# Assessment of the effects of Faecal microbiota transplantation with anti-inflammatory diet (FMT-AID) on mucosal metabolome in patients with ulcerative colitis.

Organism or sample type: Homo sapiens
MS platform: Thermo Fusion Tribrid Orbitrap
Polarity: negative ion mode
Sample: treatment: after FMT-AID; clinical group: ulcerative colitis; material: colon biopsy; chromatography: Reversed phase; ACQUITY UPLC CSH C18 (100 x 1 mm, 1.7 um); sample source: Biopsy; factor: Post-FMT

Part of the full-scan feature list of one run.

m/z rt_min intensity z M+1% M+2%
291.1965 10.21 2.0e4 - - -
511.3055 10.21 1.9e4 - - -
476.3149 10.21 1.9e4 - - -
103.0400 10.21 1.4e4 - - -
406.2352 10.23 1.5e5 - - -
800.5470 10.23 3.9e4 - - -
342.2476 10.23 3.2e4 - - -
510.2933 10.23 3.1e4 - - -
383.2420 10.23 2.7e4 - - -
572.2929 10.23 2.0e4 - - -
824.5464 10.23 1.6e4 - - -
601.5270 10.23 1.6e4 - - -
447.2524 10.23 1.4e4 - - -
116.0716 10.23 1.3e4 - - -
597.5306 10.23 1.3e4 - - -
307.0286 10.23 1.3e4 - - -
581.5276 10.23 1.3e4 - - -
305.2125 10.26 1.3e5 1 17 -
115.9224 10.26 4.1e4 - - -
644.3944 10.26 2.0e4 - - -
496.2692 10.26 1.9e4 - - -
816.5581 10.26 1.8e4 - - -
148.9390 10.26 1.7e4 - - -
819.5531 10.26 1.6e4 - - -
100.9348 10.26 1.6e4 - - -
114.0560 10.26 1.5e4 - - -
130.0509 10.26 1.2e4 - - -
422.2309 10.26 1.2e4 - - -
285.2075 10.29 1.7e5 1 18 -
483.2738 10.29 9.0e4 1 25 -
776.5469 10.29 8.6e4 - - -
377.2736 10.29 7.1e4 - - -
309.2075 10.29 6.2e4 - - -
775.5992 10.29 4.2e4 1 48 -
497.3493 10.29 4.2e4 - - -
112.0516 10.29 4.1e4 - - -
536.3731 10.29 3.1e4 - - -
297.2073 10.29 1.8e4 - - -
600.3250 10.29 1.6e4 - - -
160.9762 10.29 1.3e4 - - -
